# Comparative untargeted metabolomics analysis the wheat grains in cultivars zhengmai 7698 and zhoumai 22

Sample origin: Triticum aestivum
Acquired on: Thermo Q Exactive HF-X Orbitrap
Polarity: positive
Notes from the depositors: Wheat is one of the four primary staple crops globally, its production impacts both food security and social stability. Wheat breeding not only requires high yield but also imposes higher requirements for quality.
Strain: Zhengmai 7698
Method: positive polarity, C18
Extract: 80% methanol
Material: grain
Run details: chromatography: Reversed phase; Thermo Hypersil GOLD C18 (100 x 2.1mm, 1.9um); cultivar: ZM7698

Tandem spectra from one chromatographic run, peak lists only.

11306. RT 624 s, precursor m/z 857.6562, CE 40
(300.953,3);(301.211,100);(302.216,3);(579.434,46);(580.438,3);(857.659,20)

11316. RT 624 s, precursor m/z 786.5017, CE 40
(60.082,4);(86.097,25);(87.100,5);(98.985,3);(124.938,13);(125.000,20);(167.980,15);(184.073,100);(185.077,25);(185.990,4);(186.078,11);(461.203,3);(463.218,3);(786.493,25)

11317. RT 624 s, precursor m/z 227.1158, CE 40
(90.977,100);(158.964,19);(227.118,8)

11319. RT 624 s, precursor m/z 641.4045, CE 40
(90.977,59);(142.144,2);(158.963,5);(226.951,10);(300.939,3);(300.981,6);(301.171,2);(301.211,66);(302.214,4);(369.196,4);(437.186,31);(438.186,4);(573.417,9);(641.398,100)

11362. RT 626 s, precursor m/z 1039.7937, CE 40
(99.103,4);(109.921,3);(188.045,6);(216.072,16);(216.099,28);(245.191,4);(300.966,13);(430.905,5);(447.288,100);(602.037,4);(694.437,4);(948.074,5);(1031.885,5)

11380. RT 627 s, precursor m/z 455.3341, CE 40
(95.086,1);(300.958,1);(437.203,1);(455.334,100)

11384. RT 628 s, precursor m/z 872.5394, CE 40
(67.055,2);(86.097,4);(146.982,8);(188.044,10);(189.050,4);(300.977,5);(447.287,93);(448.218,4);(448.291,100);(745.477,2);(804.549,11)

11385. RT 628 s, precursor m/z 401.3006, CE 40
(56.966,1);(84.960,12);(128.954,1);(217.924,2);(217.949,3);(300.965,1);(323.246,3);(340.253,2);(341.256,15);(359.265,2);(369.251,19);(370.252,2);(387.261,2);(401.301,100)

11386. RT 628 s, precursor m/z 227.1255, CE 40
(90.977,100);(158.964,19)

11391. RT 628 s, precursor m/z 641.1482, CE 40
(54.959,4);(90.977,66);(117.847,4);(126.139,5);(158.964,14);(190.226,5);(226.951,32);(300.972,17);(301.212,72);(369.199,15);(437.187,100);(438.187,5)

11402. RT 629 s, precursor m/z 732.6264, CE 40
(60.017,2);(60.081,5);(66.061,2);(86.097,18);(125.000,18);(184.074,100);(266.098,3);(296.992,3);(300.965,11);(306.277,81);(381.408,2);(449.339,54);(450.341,4)

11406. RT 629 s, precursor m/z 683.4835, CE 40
(73.048,14);(159.117,14);(215.913,100);(215.940,46);(248.738,14);(254.242,14);(300.956,32);(565.449,16);(615.498,86);(655.427,14)

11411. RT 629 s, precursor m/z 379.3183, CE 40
(67.917,1);(137.159,1);(300.941,2);(300.982,3);(379.320,100)

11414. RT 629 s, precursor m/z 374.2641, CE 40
(90.977,100);(123.044,4);(214.229,7);(214.255,3);(300.961,3);(306.278,11);(315.240,2);(329.179,3);(333.248,4)

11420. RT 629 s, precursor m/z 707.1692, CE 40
(62.992,3);(86.097,3);(125.000,3);(184.073,15);(213.782,3);(300.932,4);(300.985,6);(707.169,100)

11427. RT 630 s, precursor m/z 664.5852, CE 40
(57.071,8);(184.074,11);(205.789,5);(300.944,17);(300.992,8);(306.278,18);(328.081,6);(381.298,100);(383.141,6);(496.271,7);(543.204,5);(552.337,6);(576.121,5);(608.398,8)

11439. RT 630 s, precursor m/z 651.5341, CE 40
(56.966,4);(84.960,38);(300.946,2);(320.226,3);(322.242,12);(338.237,5);(340.252,82);(341.256,3);(358.261,9);(368.247,100);(369.252,5);(386.258,10);(400.273,4);(409.272,2)

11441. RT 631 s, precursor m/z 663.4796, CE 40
(57.071,3);(283.161,1);(300.957,5);(327.080,5);(351.214,3);(354.082,1);(383.141,3);(407.237,1);(439.205,3);(495.266,3);(551.328,2);(607.393,3);(659.014,1);(663.478,100)

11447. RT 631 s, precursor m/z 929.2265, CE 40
(70.974,4);(91.054,4);(300.940,10);(300.984,18);(709.980,8);(929.226,100)

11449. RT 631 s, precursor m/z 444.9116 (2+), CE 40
(73.048,21);(97.065,55);(109.065,56);(170.630,44);(179.635,62);(225.053,21);(226.060,92);(240.076,45);(303.268,100);(303.770,26);(342.240,33);(359.029,39);(384.298,22);(444.913,69)

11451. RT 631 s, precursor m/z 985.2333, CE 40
(168.189,8);(272.300,9);(300.955,70);(390.943,10);(710.602,23);(710.738,9);(780.598,9);(962.543,10);(985.232,100)

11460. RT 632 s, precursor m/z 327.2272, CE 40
(56.966,1);(295.196,1);(300.966,1);(313.205,5);(327.227,100)

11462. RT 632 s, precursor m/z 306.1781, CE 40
(215.206,46);(215.232,100);(264.977,13);(300.953,36);(300.989,16)

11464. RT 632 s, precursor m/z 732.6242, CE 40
(60.081,3);(86.097,21);(125.000,17);(184.074,100);(306.277,9);(449.339,7)

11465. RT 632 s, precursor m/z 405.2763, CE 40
(64.978,19);(88.953,2);(90.006,1);(90.977,3);(200.953,15);(244.205,1);(300.938,2);(300.981,5);(345.251,2);(371.049,1);(373.242,2);(405.277,100)

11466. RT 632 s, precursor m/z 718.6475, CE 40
(76.041,4);(81.100,5);(184.075,13);(300.956,31);(306.277,100);(435.360,65);(693.641,6);(709.792,14)

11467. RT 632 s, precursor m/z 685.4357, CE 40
(73.206,1);(76.156,2);(80.456,1);(106.622,1);(158.254,1);(166.705,1);(173.439,1);(221.672,2);(221.693,2);(254.892,1);(300.953,3);(326.601,1);(685.438,100)

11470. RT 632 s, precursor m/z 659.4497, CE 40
(73.999,2);(184.969,2);(300.938,3);(300.983,6);(347.182,6);(403.210,2);(569.888,2);(659.446,100)

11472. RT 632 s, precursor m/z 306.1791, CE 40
(62.417,13);(74.865,7);(214.295,7);(214.317,100);(245.299,6);(300.981,11)

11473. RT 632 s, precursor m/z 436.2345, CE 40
(64.978,4);(90.977,12);(124.938,21);(152.948,6);(170.959,5);(180.964,4);(300.946,6);(300.986,3);(301.212,26);(306.235,3);(306.277,100);(307.278,9);(369.199,5);(405.279,5)

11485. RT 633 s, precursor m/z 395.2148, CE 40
(90.977,9);(327.227,100);(328.230,9)

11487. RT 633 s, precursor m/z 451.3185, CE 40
(90.977,1);(191.069,1);(300.945,1);(300.986,1);(306.275,1);(329.876,1);(383.303,1);(451.317,100)

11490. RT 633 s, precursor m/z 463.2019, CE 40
(90.973,8);(90.980,14);(158.968,2);(215.264,2);(327.227,100);(328.231,8);(395.215,13);(463.203,2)

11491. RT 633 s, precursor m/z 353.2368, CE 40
(56.965,16);(56.968,3);(71.951,4);(110.976,4);(128.986,2);(300.967,2);(321.210,65);(322.211,6);(339.221,100);(340.222,7);(340.255,6)

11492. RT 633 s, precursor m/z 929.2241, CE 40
(300.926,6);(300.981,14);(574.308,5);(622.080,5);(929.224,100)

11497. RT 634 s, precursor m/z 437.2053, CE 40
(64.978,3);(90.977,2);(124.938,7);(180.964,1);(198.974,1);(214.765,1);(214.791,1);(300.972,1);(301.211,4);(307.280,1);(369.200,1);(405.277,2);(437.202,100)

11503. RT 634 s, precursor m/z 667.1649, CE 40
(90.977,67);(90.983,11);(158.964,17);(226.952,32);(300.943,11);(300.987,9);(327.228,96);(328.228,7);(384.217,9);(395.211,23);(463.136,6);(463.202,100);(639.514,7)

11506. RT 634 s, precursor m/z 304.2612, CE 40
(90.977,3);(131.107,1);(281.335,1);(300.979,1);(304.261,100)

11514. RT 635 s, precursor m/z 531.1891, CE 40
(58.066,4);(59.041,3);(59.044,2);(90.977,31);(158.964,6);(226.952,4);(300.941,2);(300.981,3);(327.227,100);(328.231,4);(395.214,29);(463.202,40);(499.178,2)

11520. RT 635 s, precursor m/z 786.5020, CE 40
(86.097,25);(124.938,32);(125.000,21);(167.980,34);(176.992,6);(184.074,100);(185.077,24);(185.991,9);(186.078,11);(325.211,5);(439.222,6);(461.204,7);(463.219,7);(786.499,66)

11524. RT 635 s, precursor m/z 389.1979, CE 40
(59.932,2);(91.058,3);(252.877,2);(268.865,2);(287.007,3);(300.980,4);(303.353,2);(327.214,2);(343.214,3);(357.069,6);(389.198,100)

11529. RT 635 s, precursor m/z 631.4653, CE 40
(217.009,3);(217.036,3);(327.227,100);(328.228,4);(375.251,3)

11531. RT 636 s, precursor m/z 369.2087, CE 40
(72.938,8);(84.960,10);(301.212,7);(323.243,28);(333.151,13);(335.167,36);(337.183,100);(338.186,11);(341.254,52);(353.178,6);(355.193,71);(356.196,9);(359.265,7);(369.207,12)

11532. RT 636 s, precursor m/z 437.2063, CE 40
(64.978,3);(90.977,1);(124.938,7);(180.964,1);(215.039,2);(215.066,1);(301.212,2);(307.280,1);(405.278,1);(437.201,100)

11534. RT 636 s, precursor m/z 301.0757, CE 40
(171.006,8);(189.016,14);(245.079,5);(301.078,100)

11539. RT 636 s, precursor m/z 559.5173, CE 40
(214.084,3);(300.972,1);(559.517,100)

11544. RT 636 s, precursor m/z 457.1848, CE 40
(90.977,100);(300.951,7);(316.237,4);(327.183,3);(327.227,49);(328.232,3);(389.197,22);(407.209,2);(457.184,63)

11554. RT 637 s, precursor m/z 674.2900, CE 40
(64.978,9);(89.026,6);(108.010,7);(215.182,7);(300.962,38);(327.227,13);(674.296,100)

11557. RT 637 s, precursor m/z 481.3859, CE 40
(56.966,1);(86.097,1);(90.977,1);(145.816,1);(300.939,1);(300.979,2);(327.227,2);(413.266,8);(414.268,1);(433.146,1);(449.339,15);(450.342,1);(463.322,1);(481.389,100)

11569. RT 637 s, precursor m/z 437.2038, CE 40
(64.978,4);(90.977,2);(124.938,5);(300.958,1);(301.211,5);(303.119,1);(369.199,1);(405.277,1);(437.199,100)

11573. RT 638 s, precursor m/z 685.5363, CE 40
(300.962,12);(327.227,100);(328.230,7);(349.194,3);(381.294,4)

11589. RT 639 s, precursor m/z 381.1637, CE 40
(216.134,100);(216.161,52);(300.965,41)

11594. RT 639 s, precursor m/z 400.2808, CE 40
(84.960,5);(90.977,100);(300.979,2);(332.292,59);(332.338,2);(333.295,4);(340.253,6);(368.248,6)

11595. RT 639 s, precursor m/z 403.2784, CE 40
(62.984,2);(104.993,10);(137.019,52);(300.966,5);(329.243,100);(330.246,5);(335.167,2);(337.182,2);(339.200,2);(357.209,9);(375.219,4);(403.278,58)

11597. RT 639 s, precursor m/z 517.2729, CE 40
(86.097,3);(88.998,13);(90.977,85);(104.107,16);(158.964,35);(184.074,3);(214.935,23);(262.253,7);(300.975,6);(381.242,3);(381.298,100);(382.301,4);(415.228,26);(459.250,5)

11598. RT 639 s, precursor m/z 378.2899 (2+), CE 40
(56.966,5);(57.071,15);(71.086,9);(85.102,5);(95.086,5);(112.028,20);(131.002,17);(149.012,13);(223.049,10);(245.159,12);(323.226,12);(341.236,28);(342.240,5);(378.289,100)

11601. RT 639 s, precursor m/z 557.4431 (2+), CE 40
(85.102,4);(95.086,4);(112.028,18);(131.002,12);(149.012,8);(223.049,10);(245.159,9);(323.226,9);(341.236,23);(359.247,5);(378.289,100);(378.791,34);(415.273,5);(539.522,10)

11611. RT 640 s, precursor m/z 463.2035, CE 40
(90.977,23);(158.964,3);(300.954,3);(327.227,100);(328.230,7);(333.297,2);(395.214,12);(435.288,2)

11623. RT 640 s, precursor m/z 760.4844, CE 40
(86.097,15);(124.938,40);(125.000,12);(142.948,9);(184.074,58);(185.077,13);(186.078,6);(198.975,3);(300.964,3);(430.211,4);(437.204,100);(438.207,5);(461.204,6);(760.483,69)

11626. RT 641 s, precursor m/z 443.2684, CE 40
(56.966,17);(71.953,2);(112.991,4);(131.002,4);(323.226,36);(324.230,2);(341.236,100);(342.240,5);(355.252,6);(359.247,19);(397.263,18);(443.268,25)
